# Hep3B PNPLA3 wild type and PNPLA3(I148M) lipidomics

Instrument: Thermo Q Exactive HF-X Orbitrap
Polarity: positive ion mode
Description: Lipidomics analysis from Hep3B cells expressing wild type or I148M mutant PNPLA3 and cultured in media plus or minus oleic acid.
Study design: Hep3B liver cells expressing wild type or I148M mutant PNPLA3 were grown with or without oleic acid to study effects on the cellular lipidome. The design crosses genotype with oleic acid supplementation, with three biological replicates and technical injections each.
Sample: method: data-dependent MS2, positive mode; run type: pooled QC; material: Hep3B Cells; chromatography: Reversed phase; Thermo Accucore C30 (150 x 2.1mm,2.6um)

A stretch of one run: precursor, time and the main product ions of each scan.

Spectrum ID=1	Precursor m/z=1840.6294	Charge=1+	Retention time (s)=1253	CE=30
# mass,abundance
302.786,999
603.532,703
681.578,446
604.535,340
339.288,291
135.116,268
682.584,256
302.809,251
343.299,240
265.252,236
577.516,224
721.607,198
399.326,173
149.132,155
551.501,150
721.534,150
605.547,135
482.285,129
244.184,129
1204.557,129
629.547,127
163.147,124
522.451,123
632.567,122
936.399,122
627.533,121
756.165,121
145.101,117
179.179,116
169.032,116
314.226,115
397.814,112
133.101,111
631.570,111
352.582,110
175.148,110

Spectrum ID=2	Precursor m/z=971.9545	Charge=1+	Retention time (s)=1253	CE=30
# mass,abundance
302.782,999
302.804,848
704.446,613
930.722,431
518.949,348
700.042,333

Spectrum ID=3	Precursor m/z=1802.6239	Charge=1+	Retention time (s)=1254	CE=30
# mass,abundance
302.788,999
603.534,684
604.537,410
265.252,371
617.549,328
591.534,304
577.516,291
339.288,272
578.519,270
655.563,264
302.810,262
605.549,242
618.551,230
721.497,218
135.117,214
629.547,202
681.578,176
630.553,160
656.567,158
149.132,152
313.272,133
163.148,131
592.537,131
867.974,128
216.571,127
565.513,126
667.208,118
239.236,117
979.331,117
166.493,111
131.069,109

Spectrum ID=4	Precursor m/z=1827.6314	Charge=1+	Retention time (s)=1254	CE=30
# mass,abundance
603.533,999
617.552,830
302.798,684
629.548,655
604.535,616
135.117,586
577.517,482
265.252,461
343.299,443
681.581,408
605.548,395
339.288,394
618.550,387
682.584,321
704.563,312
149.132,274
627.535,273
578.519,248
247.242,232
628.535,228
163.147,227
655.564,219
591.534,211
1599.230,210
630.553,208
131.085,201
631.562,180
137.132,177
173.133,175
334.717,168
133.220,158
434.370,157
704.225,157
1235.090,156
667.940,152
231.463,152

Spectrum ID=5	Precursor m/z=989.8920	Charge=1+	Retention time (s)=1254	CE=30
# mass,abundance
302.799,999
704.435,571
302.778,392
130.159,367
458.114,306
974.801,280
276.125,248
434.480,243
228.933,243
91.054,239
152.093,233
108.974,231

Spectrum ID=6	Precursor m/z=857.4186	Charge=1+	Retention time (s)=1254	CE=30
# mass,abundance
302.795,999
704.693,343
555.870,233
678.295,221
664.946,213
470.183,199
294.779,187
264.148,185
126.130,171
276.182,170

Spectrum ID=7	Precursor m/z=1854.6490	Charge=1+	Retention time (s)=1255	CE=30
# mass,abundance
603.534,999
302.798,988
681.581,731
617.549,606
577.517,571
604.535,440
265.251,440
682.582,384
343.298,366
135.117,353
655.563,341
722.080,336
578.521,295
618.552,286
302.776,284
656.569,269
149.132,256
722.155,243
131.085,204
339.288,196
247.242,186
1751.528,185
591.532,183
1847.468,163
137.132,153
133.101,153
780.608,151
127.776,144
646.833,134
148.037,124
135.061,124
203.632,122
250.116,118
145.101,117
143.428,110

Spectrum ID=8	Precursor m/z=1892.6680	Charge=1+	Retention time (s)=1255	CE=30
# mass,abundance
681.579,999
214.817,911
603.534,837
135.117,653
343.299,644
265.252,529
655.571,458
577.519,445
682.581,413
339.289,390
604.537,352
1159.448,332
629.551,329
481.534,310
656.568,292
1848.805,291
871.179,290
195.591,286
131.086,285
302.789,282
1261.305,271
1207.127,266
182.997,261
430.823,260
569.532,247
561.142,245
149.132,244
316.357,238
152.046,219

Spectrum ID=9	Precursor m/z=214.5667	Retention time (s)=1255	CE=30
# mass,abundance
191.024,999
105.995,372
95.086,366
70.957,300
80.073,281
82.872,253

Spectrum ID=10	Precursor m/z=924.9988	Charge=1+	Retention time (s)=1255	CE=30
# mass,abundance
302.796,999
164.954,531
186.862,518
220.983,489
258.830,476
85.933,470
112.124,433

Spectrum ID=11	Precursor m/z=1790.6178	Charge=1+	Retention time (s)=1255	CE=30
# mass,abundance
617.549,999
618.553,561
603.533,446
591.534,440
577.518,310
604.536,263
592.536,257
302.784,250
265.252,227
135.117,208
578.518,168
631.563,160
279.268,157
149.132,122
589.518,114
123.117,112
302.808,98
563.500,94
247.241,91
721.421,74
590.520,68
165.163,66
632.567,65
163.148,58
151.148,53
721.488,53
137.132,51
136.120,44
261.257,42

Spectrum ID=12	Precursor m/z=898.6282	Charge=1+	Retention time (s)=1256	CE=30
# mass,abundance
302.788,999
265.270,204
622.932,203
283.115,191
69.054,174
226.820,166
186.855,157

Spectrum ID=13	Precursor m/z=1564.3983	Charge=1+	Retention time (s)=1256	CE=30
# mass,abundance
591.532,999
302.802,979
592.538,791
302.778,695
717.813,520
618.551,465
577.518,363
109.101,288
717.890,278
265.251,200
661.661,195
1317.977,195
773.562,192
895.865,188
213.422,185
125.250,183
121.101,171
278.236,167
238.905,166
257.292,161
299.694,161

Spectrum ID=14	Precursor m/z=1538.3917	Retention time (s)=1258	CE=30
# mass,abundance
302.790,999
591.534,572
923.839,366
577.517,315
1242.100,310
592.534,309
296.189,308
565.517,295
1469.245,282
387.229,275
197.527,272
389.898,261
496.244,259
431.790,256
118.110,242
157.158,241
257.707,240
110.735,231
118.064,230
257.691,228
167.336,225
195.727,223
126.370,223
165.774,219

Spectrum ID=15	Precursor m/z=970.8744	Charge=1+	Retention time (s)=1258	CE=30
# mass,abundance
302.799,999
375.610,300
94.188,286
373.502,264
471.019,256
227.600,254
68.829,251
185.310,247
138.220,240
130.525,223
94.772,210
84.912,205

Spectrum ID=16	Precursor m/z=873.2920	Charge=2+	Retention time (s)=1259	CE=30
# mass,abundance
591.534,999
302.793,522
603.534,508
617.548,344
265.252,287
121.101,278
123.117,251
135.117,238
149.133,226
577.518,223
247.242,197
184.073,190
151.148,165
339.289,158
327.289,137
279.267,131
605.547,130
239.237,129
490.114,126
703.437,122
1128.755,120
1480.460,117
137.132,112
303.945,109
278.944,106
376.715,106
682.690,106
356.575,103
209.436,102
293.284,100
159.836,98
275.245,98
134.339,92

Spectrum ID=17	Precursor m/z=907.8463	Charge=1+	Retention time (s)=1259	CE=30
# mass,abundance
302.795,999
159.836,261
331.832,226
69.090,220
703.268,213
601.518,197
94.089,186
66.066,178
184.058,173

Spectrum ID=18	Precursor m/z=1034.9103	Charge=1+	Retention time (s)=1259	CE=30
# mass,abundance
302.782,999
302.802,550
74.097,465
320.794,399
91.939,378
234.228,340
99.915,318
93.089,312
161.182,308

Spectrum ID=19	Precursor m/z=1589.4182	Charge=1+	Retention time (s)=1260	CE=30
# mass,abundance
210.727,999
591.534,807
210.714,644
302.790,448
603.532,319
617.547,262
210.736,208
668.311,184
989.296,171
789.970,166
127.564,166
1041.374,162
1187.772,160
1184.199,159
1055.137,158
1126.153,156
287.072,149
127.498,142
1083.901,141

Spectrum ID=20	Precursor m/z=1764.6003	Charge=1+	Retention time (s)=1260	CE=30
# mass,abundance
591.534,999
592.537,622
603.533,450
617.550,271
265.252,245
577.519,237
302.796,208
604.537,193
135.117,169
123.117,155
618.551,153
589.517,149
605.551,140
578.523,135
590.518,107
149.132,98
247.242,92
239.236,75
565.516,71
137.132,71
563.501,64
704.704,64
606.550,60
251.237,56
279.267,55
1633.655,53
1180.253,49
1519.883,47
346.947,47
1265.110,45
165.164,44
151.148,44
435.133,43
875.295,42
316.364,42
128.308,41

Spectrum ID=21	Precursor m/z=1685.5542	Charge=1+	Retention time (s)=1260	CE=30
# mass,abundance
565.518,999
566.521,509
591.535,432
551.503,390
577.515,257
592.534,240
214.810,228
239.236,166
563.501,142
552.506,140
123.117,95
605.545,83
578.518,81
516.460,80
579.534,80
564.504,80
253.251,78
1677.597,75
609.999,74
211.397,73
265.253,67
831.799,67
151.148,65
584.980,65
547.707,64
577.562,63
1609.319,62
282.601,62
1244.042,61
712.579,60
188.715,59
677.407,59
482.621,59
469.355,58
121.101,57
170.242,56

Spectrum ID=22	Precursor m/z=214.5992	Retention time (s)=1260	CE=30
# mass,abundance
109.101,999
74.038,851
202.822,843
173.081,821
133.101,816
193.116,753

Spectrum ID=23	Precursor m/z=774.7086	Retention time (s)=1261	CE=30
# mass,abundance
74.097,999
384.325,270
302.784,114
184.072,103
401.352,95
412.356,73
701.464,73
92.013,67
653.586,65
145.187,59
77.044,57
231.034,56
69.077,54
169.116,53

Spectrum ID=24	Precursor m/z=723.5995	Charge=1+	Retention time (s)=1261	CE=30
# mass,abundance
723.599,999
495.264,226
302.785,108
551.327,73
302.806,60
586.241,48
701.770,43
331.879,40
162.142,35
69.019,34
82.039,34
53.082,32
432.276,32
89.054,29

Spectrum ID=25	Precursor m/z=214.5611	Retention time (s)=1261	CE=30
# mass,abundance
191.023,999
135.924,757
123.117,753
177.911,753
131.947,732

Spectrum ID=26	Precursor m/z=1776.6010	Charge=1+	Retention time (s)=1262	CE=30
# mass,abundance
302.782,999
605.549,534
302.806,525
565.520,342
721.125,296
1158.593,200
566.518,181
748.860,173
244.899,168
1609.177,165
146.773,164
339.289,164
1514.590,154
182.399,151
629.548,150
135.116,146
1052.583,146
655.565,145
331.598,137
169.759,134
131.680,130
210.298,128
171.048,123

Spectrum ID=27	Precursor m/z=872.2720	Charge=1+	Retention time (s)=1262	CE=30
# mass,abundance
302.800,999
702.753,681
302.779,443
698.834,331
495.118,324
798.644,318
305.811,278
97.101,255

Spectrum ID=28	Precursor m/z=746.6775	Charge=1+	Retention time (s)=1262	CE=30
# mass,abundance
384.325,999
401.352,310
355.299,121
385.328,108
214.946,77
89.060,48

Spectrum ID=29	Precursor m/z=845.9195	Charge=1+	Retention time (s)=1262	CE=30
# mass,abundance
302.797,999
701.982,489
801.464,271
85.959,265
292.256,263
119.046,228
132.069,225

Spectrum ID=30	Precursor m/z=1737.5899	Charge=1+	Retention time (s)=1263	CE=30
# mass,abundance
210.432,999
210.445,549
302.786,377
1274.134,176
302.804,168
1331.762,153
288.834,137
592.536,134
123.116,131
398.283,129
134.141,121
466.928,120
579.542,119
140.209,116
174.450,113
304.732,110
146.504,106
346.122,105
254.486,105

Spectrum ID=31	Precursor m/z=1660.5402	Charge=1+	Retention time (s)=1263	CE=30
# mass,abundance
565.518,999
302.784,647
566.518,500
705.288,328
239.236,286
551.503,270
933.707,199
537.484,183
146.782,168
985.068,161
433.931,153
375.233,146
185.265,137
186.216,130
138.298,123

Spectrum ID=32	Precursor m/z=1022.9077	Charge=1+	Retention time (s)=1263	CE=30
# mass,abundance
302.795,999
705.251,293
598.715,193
902.928,181
276.008,172
249.029,169
829.874,167
822.177,165
118.989,163
76.018,155

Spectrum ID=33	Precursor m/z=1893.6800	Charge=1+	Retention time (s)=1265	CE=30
# mass,abundance
302.799,999
632.567,637
302.778,586
605.548,559
631.564,532
603.533,423
703.732,392
1326.431,359
679.560,337
135.117,322
150.293,310
250.710,306
478.881,272
881.133,272
467.292,272
159.569,255
166.398,249
635.021,247
161.344,246
136.084,227

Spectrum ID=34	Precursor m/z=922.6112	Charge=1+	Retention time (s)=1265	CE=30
# mass,abundance
302.790,999
704.108,231
302.207,200
296.693,188
141.879,186
580.705,178
592.629,173
731.822,169
336.907,166
138.021,165
127.839,162
272.803,160
131.999,158

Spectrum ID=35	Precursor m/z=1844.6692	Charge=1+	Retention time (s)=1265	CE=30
# mass,abundance
631.565,999
603.533,631
632.568,548
604.537,260
265.252,230
135.117,170
302.783,150
293.284,125
149.132,89
722.017,69
247.241,64
302.807,62
339.289,62
137.132,48
163.148,43

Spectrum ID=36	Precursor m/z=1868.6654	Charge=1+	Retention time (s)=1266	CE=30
# mass,abundance
631.564,999
603.533,572
579.534,560
632.567,436
302.784,340
653.550,275
604.536,265
633.579,253
265.252,239
580.538,238
135.117,238
131.085,218
145.101,211
341.283,196
203.179,189
681.580,185
341.305,179
654.552,172
634.581,136
1853.875,134
293.284,133
133.101,132
137.133,130
159.116,126
605.548,122
266.255,119
194.525,118
149.132,118
682.587,118
1741.808,116
1194.056,115
603.481,111
353.680,109
585.060,105
1312.010,105
229.236,97

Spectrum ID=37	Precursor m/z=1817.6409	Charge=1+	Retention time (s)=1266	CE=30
# mass,abundance
631.565,999
603.533,583
605.549,424
302.788,279
577.519,244
265.252,215
135.116,112
149.132,92
293.283,90
247.242,90
339.288,55
720.900,52
163.148,43

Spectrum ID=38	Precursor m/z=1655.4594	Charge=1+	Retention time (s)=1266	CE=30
# mass,abundance
302.792,999
631.564,849
603.531,568
632.564,333
720.364,298
265.252,206
604.536,185
1240.337,136
209.371,118
415.330,117
135.116,116
1100.623,114
120.928,111
1043.459,110
136.142,105
120.147,99
288.253,95
314.541,94
233.729,92
115.976,91

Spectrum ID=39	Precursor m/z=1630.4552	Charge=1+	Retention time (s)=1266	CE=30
# mass,abundance
302.796,999
631.565,480
603.530,266
720.376,264
632.568,264
265.251,150
1600.717,138
656.429,138
495.661,137
796.930,136
949.676,135
351.229,133
632.687,129
792.897,129
399.078,128
351.514,128
710.714,126
1213.820,125
135.116,124
290.569,122
268.545,121
204.083,117
146.167,114
285.437,106
198.005,106
140.111,102

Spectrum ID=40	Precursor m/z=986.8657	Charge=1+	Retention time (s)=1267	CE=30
# mass,abundance
74.097,999
74.060,537
